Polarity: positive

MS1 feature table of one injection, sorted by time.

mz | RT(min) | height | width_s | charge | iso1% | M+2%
166.992 | 12.35 | 6.1e0 | 4 | - | - | -
141.958 | 12.35 | 3.6e1 | 5 | - | - | -
371.292 | 12.36 | 9.1e0 | 5 | - | - | -
644.479 | 12.36 | 6.1e0 | 4 | - | - | -
101.070 | 12.37 | 1.3e1 | 5 | - | - | -
125.967 | 12.37 | 9.1e0 | 5 | - | - | -
145.955 | 12.38 | 1.4e1 | 5 | - | - | -
153.965 | 12.38 | 1.1e1 | 3 | - | - | -
415.303 | 12.38 | 9.1e0 | 6 | - | - | -
130.004 | 12.38 | 8.8e0 | 3 | - | - | -
110.519 | 12.38 | 6.1e0 | 9 | - | - | -
142.991 | 12.39 | 1.4e1 | 5 | - | - | -
116.975 | 12.39 | 7.1e0 | 3 | - | - | -
140.994 | 12.41 | 3.3e1 | 5 | - | - | -
188.976 | 12.41 | 7.1e0 | 4 | - | - | -
143.963 | 12.41 | 3.6e1 | 6 | - | - | -
157.995 | 12.41 | 1.1e1 | 3 | - | - | -
137.970 | 12.42 | 1.2e1 | 5 | - | - | -
165.984 | 12.44 | 1.5e1 | 5 | - | - | -
242.879 | 12.44 | 8.1e0 | 3 | - | - | -
102.031 | 12.44 | 5.2e0 | 3 | - | - | -
143.957 | 12.45 | 3.1e1 | 4 | - | - | -
241.882 | 12.45 | 2.2e1 | 6 | - | - | -
145.957 | 12.45 | 1.9e1 | 4 | - | - | -
140.956 | 12.45 | 8.1e0 | 6 | - | - | -
159.963 | 12.46 | 6.1e0 | 5 | - | - | -
125.968 | 12.46 | 7.1e0 | 3 | - | - | -
158.960 | 12.48 | 4.5e1 | 13 | - | - | -
110.018 | 12.49 | 3.3e1 | 26 | - | - | -
223.983 | 12.49 | 1.3e1 | 4 | - | - | -
140.954 | 12.49 | 1.1e1 | 7 | - | - | -
223.987 | 12.50 | 1.7e1 | 6 | - | - | -
101.070 | 12.50 | 1.2e1 | 4 | - | - | -
124.963 | 12.50 | 7.9e0 | 3 | - | - | -
556.440 | 12.51 | 1.0e1 | 5 | - | - | -
394.345 | 12.51 | 8.1e0 | 6 | - | - | -
245.890 | 12.51 | 8.1e0 | 5 | - | - | -
473.347 | 12.51 | 7.1e0 | 3 | - | - | -
115.968 | 12.52 | 2.8e1 | 9 | - | - | -
114.012 | 12.52 | 7.1e0 | 6 | - | - | -
143.962 | 12.53 | 3.5e1 | 3 | - | - | -
153.984 | 12.53 | 1.0e1 | 3 | - | - | -
113.965 | 12.54 | 3.8e1 | 5 | - | - | -
158.004 | 12.54 | 1.7e1 | 6 | - | - | -
158.966 | 12.56 | 4.2e1 | 5 | - | - | -
113.018 | 12.56 | 1.7e1 | 3 | - | - | -
517.360 | 12.56 | 1.1e1 | 5 | - | - | -
142.992 | 12.56 | 1.0e1 | 4 | - | - | -
110.520 | 12.56 | 7.1e0 | 2 | - | - | -
512.419 | 12.57 | 1.8e1 | 6 | - | - | -
137.967 | 12.57 | 1.1e1 | 5 | - | - | -
539.400 | 12.58 | 8.1e0 | 3 | - | - | -
184.988 | 12.59 | 3.8e1 | 6 | - | - | -
130.963 | 12.59 | 1.2e1 | 4 | - | - | -
130.008 | 12.60 | 1.3e1 | 7 | - | - | -
154.990 | 12.61 | 9.9e0 | 5 | - | - | -
111.978 | 12.61 | 8.5e0 | 6 | - | - | -
140.995 | 12.62 | 2.8e1 | 15 | - | - | -
154.978 | 12.62 | 2.1e1 | 5 | - | - | -
145.954 | 12.63 | 1.9e1 | 5 | - | - | -
178.992 | 12.63 | 9.1e0 | 7 | - | - | -
113.967 | 12.64 | 3.0e1 | 4 | - | - | -
336.303 | 12.64 | 7.1e0 | 6 | - | - | -
186.975 | 12.65 | 3.3e1 | 3 | - | - | -
158.962 | 12.68 | 4.8e1 | 12 | - | - | -
115.965 | 12.68 | 3.5e1 | 16 | - | - | -
113.965 | 12.68 | 3.4e1 | 13 | - | - | -
243.886 | 12.69 | 2.2e1 | 6 | - | - | -
114.014 | 12.69 | 8.1e0 | 13 | - | - | -
371.297 | 12.70 | 7.3e0 | 6 | - | - | -
102.504 | 12.71 | 7.0e0 | 3 | - | - | -
124.964 | 12.71 | 6.1e0 | 3 | - | - | -
473.343 | 12.72 | 1.9e1 | 10 | - | - | -
117.958 | 12.73 | 1.7e1 | 10 | - | - | -
112.516 | 12.73 | 2.6e1 | 16 | - | - | -
113.015 | 12.73 | 2.3e1 | 15 | - | - | -
158.007 | 12.73 | 1.4e1 | 5 | - | - | -
213.893 | 12.73 | 7.1e0 | 5 | - | - | -
111.521 | 12.74 | 4.2e1 | 15 | - | - | -
137.973 | 12.74 | 1.6e1 | 5 | - | - | -
108.967 | 12.75 | 6.1e0 | 5 | - | - | -
223.993 | 12.76 | 1.7e1 | 9 | - | - | -
125.966 | 12.77 | 1.7e1 | 3 | - | - | -
169.986 | 12.77 | 8.1e0 | 4 | - | - | -
101.011 | 12.77 | 8.1e0 | 8 | - | - | -
128.950 | 12.78 | 2.2e1 | 6 | - | - | -
100.011 | 12.78 | 2.1e1 | 27 | - | - | -
145.956 | 12.78 | 1.7e1 | 7 | - | - | -
182.973 | 12.79 | 3.2e1 | 4 | - | - | -
101.509 | 12.79 | 1.1e1 | 7 | - | - | -
407.342 | 12.79 | 1.0e1 | 3 | - | - | -
165.987 | 12.80 | 2.0e1 | 7 | - | - | -
430.312 | 12.80 | 1.3e1 | 6 | - | - | -
438.389 | 12.80 | 6.1e0 | 4 | - | - | -
243.882 | 12.81 | 1.9e1 | 5 | - | - | -
137.962 | 12.81 | 1.2e1 | 4 | - | - | -
380.332 | 12.82 | 1.0e1 | 5 | - | - | -
112.088 | 12.82 | 7.1e0 | 6 | - | - | -
143.961 | 12.83 | 4.1e1 | 12 | - | - | -
110.019 | 12.83 | 4.1e1 | 41 | - | - | -
509.280 | 12.83 | 2.0e1 | 4 | - | - | -
114.968 | 12.84 | 6.1e0 | 2 | - | - | -
385.303 | 12.85 | 1.2e1 | 4 | - | - | -
126.966 | 12.85 | 6.3e0 | 7 | - | - | -
115.968 | 12.86 | 3.7e1 | 8 | - | - | -
338.280 | 12.86 | 1.3e1 | 5 | - | - | -
128.953 | 12.86 | 1.2e1 | 4 | - | - | -
142.991 | 12.87 | 1.6e1 | 6 | - | - | -
153.958 | 12.87 | 1.5e1 | 4 | - | - | -
101.505 | 12.87 | 9.1e0 | 4 | - | - | -
117.959 | 12.87 | 9.1e0 | 4 | - | - | -
110.518 | 12.87 | 8.1e0 | 6 | - | - | -
156.966 | 12.87 | 8.0e0 | 4 | - | - | -
243.893 | 12.88 | 2.3e1 | 4 | - | - | -
509.287 | 12.88 | 1.5e1 | 9 | - | - | -
158.964 | 12.89 | 4.4e1 | 5 | - | - | -
113.018 | 12.90 | 2.3e1 | 6 | - | - | -
258.870 | 12.90 | 8.2e0 | 5 | - | - | -
115.964 | 12.90 | 3.0e1 | 4 | - | - | -
112.520 | 12.90 | 2.7e1 | 7 | - | - | -
473.343 | 12.91 | 1.3e1 | 4 | - | - | -
364.338 | 12.91 | 1.1e1 | 4 | - | - | -
517.361 | 12.91 | 7.1e0 | 4 | - | - | -
101.967 | 12.93 | 7.1e0 | 4 | - | - | -
113.965 | 12.94 | 2.8e1 | 4 | - | - | -
137.961 | 12.94 | 1.5e1 | 5 | - | - | -
408.365 | 12.96 | 1.7e1 | 9 | - | - | -
101.072 | 12.96 | 1.4e1 | 7 | - | - | -
101.508 | 12.96 | 1.2e1 | 5 | - | - | -
228.240 | 12.97 | 6.1e0 | 3 | - | - | -
130.008 | 12.97 | 6.1e0 | 4 | - | - | -
158.966 | 12.98 | 3.6e1 | 5 | - | - | -
145.954 | 12.99 | 2.3e1 | 5 | - | - | -
117.954 | 12.99 | 6.1e0 | 5 | - | - | -
125.968 | 13.00 | 1.3e1 | 3 | - | - | -
124.955 | 13.00 | 6.1e0 | 6 | - | - | -
130.965 | 13.01 | 1.0e1 | 5 | - | - | -
165.989 | 13.02 | 2.4e1 | 4 | - | - | -
114.016 | 13.02 | 1.3e1 | 4 | - | - | -
178.993 | 13.02 | 1.0e1 | 7 | - | - | -
364.324 | 13.03 | 1.2e1 | 5 | - | - | -
363.310 | 13.03 | 1.0e1 | 5 | - | - | -
158.968 | 13.06 | 3.1e1 | 6 | - | - | -
156.989 | 13.06 | 1.3e1 | 3 | - | - | -
313.911 | 13.06 | 1.3e1 | 4 | - | - | -
565.189 | 13.07 | 7.1e0 | 5 | - | - | -
158.963 | 13.10 | 3.6e1 | 6 | 1 | 17 | -
128.956 | 13.10 | 1.5e1 | 7 | - | - | -
380.338 | 13.10 | 1.2e1 | 6 | - | - | -
112.519 | 13.11 | 2.9e1 | 10 | - | - | -
114.019 | 13.11 | 9.1e0 | 7 | - | - | -
165.990 | 13.12 | 2.1e1 | 14 | - | - | -
108.963 | 13.12 | 7.1e0 | 8 | - | - | -
130.004 | 13.12 | 6.1e0 | 5 | - | - | -
284.910 | 13.13 | 1.2e1 | 4 | - | - | -
100.956 | 13.14 | 7.1e0 | 5 | - | - | -
241.888 | 13.15 | 2.4e1 | 5 | - | - | -
137.970 | 13.15 | 1.4e1 | 5 | - | - | -
195.996 | 13.15 | 6.1e0 | 6 | - | - | -
154.982 | 13.16 | 2.0e1 | 7 | - | - | -
531.383 | 13.16 | 6.1e0 | 3 | - | - | -
182.965 | 13.17 | 3.4e1 | 5 | 1 | 21 | -
182.193 | 13.17 | 1.2e1 | 5 | - | - | -
143.960 | 13.17 | 4.6e1 | 8 | - | - | -
101.010 | 13.17 | 1.2e1 | 17 | - | - | -
142.988 | 13.19 | 1.7e1 | 3 | - | - | -
130.968 | 13.19 | 1.2e1 | 5 | - | - | -
313.913 | 13.20 | 1.2e1 | 4 | - | - | -
154.967 | 13.22 | 1.7e1 | 6 | - | - | -
158.002 | 13.23 | 1.8e1 | 8 | - | - | -
335.259 | 13.23 | 8.1e0 | 6 | - | - | -
100.013 | 13.23 | 1.4e1 | 4 | - | - | -
112.962 | 13.23 | 1.1e1 | 4 | - | - | -
241.885 | 13.24 | 2.5e1 | 5 | - | - | -
337.275 | 13.24 | 2.2e1 | 4 | - | - | -
125.967 | 13.24 | 1.0e1 | 4 | - | - | -
128.952 | 13.25 | 1.6e1 | 8 | - | - | -
114.011 | 13.26 | 6.1e0 | 4 | - | - | -
243.891 | 13.27 | 3.5e1 | 5 | 1 | 24 | -
145.958 | 13.28 | 1.6e1 | 3 | - | - | -
113.016 | 13.29 | 3.0e1 | 22 | - | - | -
385.296 | 13.30 | 6.1e0 | 3 | - | - | -
158.966 | 13.31 | 3.0e1 | 14 | - | - | -
141.958 | 13.31 | 2.8e1 | 4 | - | - | -
113.963 | 13.31 | 2.5e1 | 3 | - | - | -
115.966 | 13.32 | 3.3e1 | 31 | - | - | -
109.521 | 13.32 | 6.1e0 | 5 | - | - | -
241.889 | 13.34 | 2.1e1 | 10 | - | - | -
114.016 | 13.34 | 1.0e1 | 3 | - | - | -
570.462 | 13.35 | 6.1e0 | 4 | - | - | -
100.012 | 13.36 | 2.1e1 | 9 | - | - | -
117.961 | 13.36 | 1.7e1 | 4 | - | - | -
284.909 | 13.36 | 1.5e1 | 5 | - | - | -
140.999 | 13.37 | 3.7e1 | 12 | - | - | -
145.959 | 13.37 | 2.5e1 | 8 | - | - | -
124.955 | 13.37 | 7.1e0 | 8 | - | - | -
143.960 | 13.38 | 4.7e1 | 17 | - | - | -
113.967 | 13.38 | 3.2e1 | 6 | - | - | -
353.268 | 13.38 | 2.0e1 | 4 | - | - | -
367.372 | 13.38 | 1.2e1 | 6 | - | - | -
113.015 | 13.39 | 2.9e1 | 7 | - | - | -
101.069 | 13.39 | 1.6e1 | 4 | - | - | -
140.993 | 13.39 | 3.7e1 | 6 | - | - | -
186.974 | 13.40 | 3.4e1 | 3 | - | - | -
125.967 | 13.40 | 1.3e1 | 9 | - | - | -
185.990 | 13.40 | 9.1e0 | 4 | - | - | -
244.885 | 13.40 | 7.1e0 | 3 | - | - | -
366.375 | 13.41 | 4.5e1 | 6 | - | - | -
223.987 | 13.41 | 2.0e1 | 4 | - | - | -
101.007 | 13.41 | 9.1e0 | 6 | - | - | -
531.371 | 13.41 | 7.1e0 | 5 | - | - | -
354.924 | 13.41 | 7.1e0 | 3 | - | - | -
182.966 | 13.42 | 3.3e1 | 4 | - | - | -
487.348 | 13.42 | 1.2e1 | 6 | - | - | -
146.981 | 13.42 | 7.1e0 | 4 | - | - | -
142.990 | 13.44 | 2.2e1 | 5 | - | - | -
114.012 | 13.45 | 1.6e1 | 6 | - | - | -
272.886 | 13.45 | 8.1e0 | 3 | - | - | -
243.882 | 13.46 | 3.6e1 | 7 | - | - | -
245.882 | 13.46 | 1.9e1 | 8 | - | - | -
138.975 | 13.46 | 1.2e1 | 9 | - | - | -
300.973 | 13.46 | 8.1e0 | 5 | - | - | -
223.991 | 13.47 | 2.0e1 | 9 | - | - | -
639.151 | 13.47 | 1.1e1 | 4 | - | - | -
505.250 | 13.48 | 4.5e1 | 13 | - | - | -
270.091 | 13.48 | 2.4e1 | 8 | - | - | -
185.999 | 13.48 | 7.1e0 | 3 | - | - | -
101.069 | 13.49 | 1.7e1 | 4 | - | - | -
424.389 | 13.49 | 7.1e0 | 3 | - | - | -
337.275 | 13.50 | 2.8e1 | 5 | - | - | -
161.974 | 13.50 | 8.1e0 | 3 | - | - | -
149.028 | 13.50 | 7.1e0 | 4 | - | - | -
101.511 | 13.51 | 1.2e1 | 3 | - | - | -
112.970 | 13.51 | 1.0e1 | 6 | - | - | -
965.527 | 13.51 | 9.1e0 | 7 | - | - | -
141.983 | 13.52 | 3.9e1 | 8 | - | - | -
182.961 | 13.52 | 3.5e1 | 5 | - | - | -
145.956 | 13.52 | 2.4e1 | 3 | - | - | -
144.987 | 13.52 | 1.4e1 | 10 | - | - | -
158.965 | 13.53 | 2.3e1 | 5 | - | - | -
165.988 | 13.53 | 2.0e1 | 11 | - | - | -
156.988 | 13.53 | 1.4e1 | 4 | - | - | -
270.096 | 13.54 | 2.8e1 | 6 | - | - | -
113.016 | 13.54 | 2.7e1 | 8 | - | - | -
101.011 | 13.54 | 1.1e1 | 8 | - | - | -
385.284 | 13.54 | 6.1e0 | 5 | - | - | -
110.018 | 13.55 | 2.8e1 | 29 | - | - | -
141.956 | 13.55 | 2.1e1 | 3 | - | - | -
443.333 | 13.55 | 1.3e1 | 6 | - | - | -
506.248 | 13.55 | 1.2e1 | 7 | - | - | -
140.959 | 13.55 | 1.1e1 | 5 | - | - | -
528.412 | 13.55 | 7.1e0 | 5 | - | - | -
243.887 | 13.56 | 3.8e1 | 5 | - | - | -
223.989 | 13.56 | 3.0e1 | 10 | - | - | -
101.505 | 13.56 | 1.2e1 | 3 | - | - | -
158.002 | 13.56 | 1.5e1 | 5 | - | - | -
101.069 | 13.57 | 1.9e1 | 4 | - | - | -
304.975 | 13.57 | 1.6e1 | 5 | - | - | -
115.967 | 13.59 | 3.0e1 | 10 | - | - | -
178.992 | 13.59 | 1.0e1 | 4 | - | - | -
244.892 | 13.60 | 7.2e0 | 3 | - | - | -
113.965 | 13.61 | 2.2e1 | 13 | - | - | -
128.952 | 13.61 | 1.0e1 | 10 | - | - | -
336.329 | 13.61 | 8.4e0 | 7 | - | - | -
185.991 | 13.61 | 8.1e0 | 6 | - | - | -
505.245 | 13.62 | 4.5e1 | 6 | - | - | -
101.074 | 13.62 | 1.9e1 | 3 | - | - | -
183.957 | 13.62 | 6.1e0 | 4 | - | - | -
790.586 | 13.63 | 9.1e0 | 4 | - | - | -
125.975 | 13.63 | 7.1e0 | 8 | - | - | -
101.009 | 13.65 | 1.1e1 | 6 | - | - | -
965.508 | 13.65 | 6.1e0 | 5 | - | - | -
100.011 | 13.66 | 1.7e1 | 8 | - | - | -
245.877 | 13.67 | 1.8e1 | 3 | - | - | -
509.292 | 13.67 | 1.0e1 | 4 | - | - | -
614.488 | 13.67 | 9.1e0 | 4 | - | - | -
113.517 | 13.67 | 8.1e0 | 3 | - | - | -
685.119 | 13.67 | 6.1e0 | 6 | - | - | -
117.962 | 13.67 | 1.2e1 | 10 | - | - | -
580.218 | 13.67 | 1.1e1 | 6 | - | - | -
137.967 | 13.67 | 9.1e0 | 6 | - | - | -
473.249 | 13.67 | 9.1e0 | 5 | - | - | -
421.347 | 13.67 | 8.1e0 | 4 | - | - | -
130.969 | 13.67 | 6.1e0 | 3 | - | - | -
113.962 | 13.68 | 1.5e1 | 4 | - | - | -
138.969 | 13.68 | 1.2e1 | 6 | - | - | -
658.522 | 13.68 | 1.1e1 | 7 | - | - | -
101.505 | 13.68 | 9.1e0 | 7 | - | - | -
302.978 | 13.69 | 3.3e1 | 12 | - | - | -
483.272 | 13.70 | 4.3e1 | 6 | - | - | -
113.018 | 13.70 | 2.8e1 | 9 | - | - | -
140.961 | 13.70 | 8.7e0 | 3 | - | - | -
377.330 | 13.70 | 8.1e0 | 2 | - | - | -
270.098 | 13.71 | 3.3e1 | 7 | - | - | -
542.178 | 13.71 | 9.1e0 | 9 | - | - | -
115.962 | 13.72 | 2.8e1 | 4 | - | - | -
113.969 | 13.72 | 1.8e1 | 6 | - | - | -
300.983 | 13.72 | 1.3e1 | 4 | - | - | -
270.094 | 13.72 | 3.2e1 | 6 | - | - | -
158.963 | 13.72 | 2.5e1 | 8 | - | - | -
537.193 | 13.72 | 1.7e1 | 7 | - | - | -
658.490 | 13.72 | 9.1e0 | 4 | - | - | -
641.096 | 13.72 | 9.1e0 | 4 | - | - | -
505.249 | 13.73 | 5.1e1 | 3 | 1 | 25 | -
790.607 | 13.73 | 1.0e1 | 5 | - | - | -
313.906 | 13.73 | 9.1e0 | 4 | - | - | -
540.179 | 13.74 | 2.3e1 | 5 | - | - | -
482.404 | 13.74 | 7.1e0 | 4 | - | - | -
590.562 | 13.74 | 7.1e0 | 7 | - | - | -
125.970 | 13.74 | 6.1e0 | 4 | - | - | -
112.517 | 13.75 | 3.8e1 | 66 | - | - | -
182.966 | 13.75 | 3.8e1 | 11 | - | - | -
570.476 | 13.75 | 8.1e0 | 3 | - | - | -
448.250 | 13.76 | 1.9e1 | 4 | - | - | -
578.195 | 13.76 | 1.3e1 | 4 | - | - | -
140.956 | 13.77 | 7.3e0 | 4 | - | - | -
115.966 | 13.78 | 3.4e1 | 16 | - | - | -
336.327 | 13.78 | 3.0e1 | 4 | - | - | -
639.133 | 13.78 | 1.2e1 | 3 | - | - | -
422.380 | 13.78 | 7.1e0 | 5 | - | - | -
862.611 | 13.78 | 6.1e0 | 4 | - | - | -
113.514 | 13.78 | 5.5e0 | 4 | - | - | -
834.619 | 13.79 | 1.6e1 | 6 | - | - | -
506.245 | 13.79 | 1.1e1 | 3 | - | - | -
542.187 | 13.79 | 6.1e0 | 3 | - | - | -
137.963 | 13.80 | 1.3e1 | 3 | - | - | -
186.981 | 13.81 | 3.1e1 | 4 | - | - | -
100.012 | 13.81 | 2.0e1 | 12 | - | - | -
524.364 | 13.82 | 1.9e1 | 5 | - | - | -
142.992 | 13.83 | 2.0e1 | 7 | - | - | -
443.343 | 13.83 | 1.0e1 | 7 | - | - | -
839.571 | 13.83 | 1.0e1 | 5 | - | - | -
145.957 | 13.83 | 2.7e1 | 16 | - | - | -
101.071 | 13.83 | 2.0e1 | 23 | - | - | -
849.622 | 13.83 | 5.1e0 | 3 | - | - | -
256.919 | 13.84 | 1.4e1 | 5 | - | - | -
125.970 | 13.85 | 1.1e1 | 5 | - | - | -
138.974 | 13.87 | 1.3e1 | 4 | - | - | -
140.996 | 13.89 | 4.5e1 | 14 | - | - | -
341.364 | 13.89 | 2.4e1 | 3 | - | - | -
417.234 | 13.89 | 1.0e1 | 4 | - | - | -
182.189 | 13.89 | 6.1e0 | 5 | - | - | -
144.977 | 13.89 | 1.7e1 | 3 | - | - | -
408.361 | 13.89 | 1.5e1 | 5 | - | - | -
834.587 | 13.90 | 8.1e0 | 3 | - | - | -
125.966 | 13.90 | 8.1e0 | 6 | - | - | -
760.565 | 13.90 | 6.1e0 | 5 | - | - | -
145.957 | 13.91 | 2.1e1 | 3 | - | - | -
707.456 | 13.91 | 8.1e0 | 5 | - | - | -
142.994 | 13.92 | 2.5e1 | 6 | - | - | -
167.988 | 13.92 | 6.1e0 | 4 | - | - | -
512.399 | 13.93 | 6.7e0 | 6 | - | - | -
223.989 | 13.94 | 2.5e1 | 4 | - | - | -
110.016 | 13.94 | 2.2e1 | 8 | - | - | -
128.958 | 13.94 | 7.1e0 | 4 | - | - | -
100.951 | 13.94 | 6.1e0 | 4 | - | - | -
186.979 | 13.95 | 4.1e1 | 10 | - | - | -
663.447 | 13.95 | 9.1e0 | 2 | - | - | -
140.995 | 13.96 | 4.7e1 | 11 | - | - | -
101.967 | 13.96 | 7.1e0 | 4 | - | - | -
101.013 | 13.97 | 1.2e1 | 6 | - | - | -
243.889 | 13.99 | 5.1e1 | 5 | - | - | -
185.989 | 13.99 | 6.1e0 | 5 | - | - | -
614.478 | 13.99 | 1.4e1 | 4 | - | - | -
141.985 | 14.00 | 3.9e1 | 6 | - | - | -
111.974 | 14.00 | 9.0e0 | 6 | - | - | -
149.024 | 14.00 | 7.1e0 | 6 | - | - | -
100.014 | 14.01 | 2.1e1 | 7 | - | - | -
417.236 | 14.01 | 1.0e1 | 6 | - | - | -
100.957 | 14.01 | 6.1e0 | 3 | - | - | -
101.009 | 14.02 | 1.2e1 | 9 | - | - | -
113.515 | 14.03 | 6.1e0 | 4 | - | - | -
141.955 | 14.05 | 1.9e1 | 5 | - | - | -
492.458 | 14.05 | 6.1e0 | 6 | - | - | -
550.510 | 14.05 | 7.1e0 | 3 | - | - | -
258.915 | 14.06 | 8.1e0 | 5 | - | - | -
554.548 | 14.06 | 6.3e0 | 6 | - | - | -
144.984 | 14.07 | 1.6e1 | 4 | - | - | -
101.508 | 14.07 | 1.3e1 | 17 | - | - | -
112.084 | 14.07 | 7.1e0 | 5 | - | - | -
284.915 | 14.08 | 2.5e1 | 5 | - | - | -
110.019 | 14.08 | 2.3e1 | 11 | - | - | -
125.977 | 14.08 | 8.1e0 | 4 | - | - | -
182.963 | 14.09 | 3.6e1 | 5 | - | - | -
142.990 | 14.09 | 2.9e1 | 17 | - | - | -
113.963 | 14.09 | 1.9e1 | 5 | - | - | -
417.227 | 14.09 | 8.1e0 | 5 | - | - | -
707.487 | 14.10 | 7.1e0 | 6 | - | - | -
137.967 | 14.10 | 1.8e1 | 5 | - | - | -
790.573 | 14.10 | 1.5e1 | 6 | - | - | -
138.975 | 14.10 | 1.1e1 | 3 | - | - | -
538.533 | 14.10 | 7.1e0 | 4 | - | - | -
101.504 | 14.12 | 1.1e1 | 4 | - | - | -
263.236 | 14.12 | 1.1e1 | 7 | - | - | -
145.955 | 14.13 | 3.2e1 | 4 | - | - | -
115.965 | 14.13 | 3.0e1 | 31 | - | - | -
223.993 | 14.13 | 3.0e1 | 9 | - | - | -
158.965 | 14.13 | 2.1e1 | 8 | - | - | -
751.489 | 14.14 | 9.0e0 | 9 | - | - | -
585.459 | 14.14 | 6.1e0 | 4 | - | - | -
